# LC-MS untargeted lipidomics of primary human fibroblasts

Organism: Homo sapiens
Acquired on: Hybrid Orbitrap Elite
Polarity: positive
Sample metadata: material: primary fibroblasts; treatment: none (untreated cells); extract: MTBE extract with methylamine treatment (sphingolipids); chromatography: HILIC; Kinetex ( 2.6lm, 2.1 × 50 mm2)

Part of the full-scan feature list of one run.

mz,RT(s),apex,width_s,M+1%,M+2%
285.096,31,6.1e3,5,-,-
385.061,31,5.6e3,9,-,-
445.408,31,5.0e3,10,-,-
259.098,31,5.0e3,7,-,-
279.232,31,5.0e3,7,-,-
316.285,31,4.7e3,6,-,-
500.467,31,4.2e3,5,-,-
351.253,31,3.8e3,7,-,-
686.200,32,7.7e3,4,-,-
304.300,32,6.6e3,38,-,-
363.253,32,6.1e3,14,-,-
251.201,32,6.0e3,16,-,-
493.408,32,5.7e3,11,-,-
654.494,32,4.9e3,5,-,-
323.258,32,4.9e3,8,-,-
226.180,32,4.8e3,11,-,-
614.390,32,4.6e3,7,-,-
439.305,32,4.4e3,11,-,-
602.390,32,4.2e3,9,-,-
206.243,32,9.9e3,7,-,-
516.353,32,8.5e3,16,-,-
484.384,32,5.5e3,15,-,-
572.415,32,5.1e3,10,-,-
252.050,32,4.2e3,5,-,-
423.293,32,4.0e3,6,-,-
398.363,33,9.6e3,7,-,-
446.311,33,5.1e3,7,-,-
201.112,33,4.7e3,8,-,-
328.197,33,4.2e3,3,-,-
208.133,33,3.3e3,5,-,-
342.264,34,8.9e3,19,-,-
346.032,34,6.0e3,22,-,-
337.212,34,6.0e3,9,-,-
760.219,34,5.4e3,31,-,-
766.692,34,4.5e3,15,-,-
427.305,35,7.5e3,7,-,-
306.134,35,7.1e3,11,-,-
330.264,35,6.5e3,19,-,-
626.462,35,6.1e3,12,-,-
544.420,35,5.5e3,9,-,-
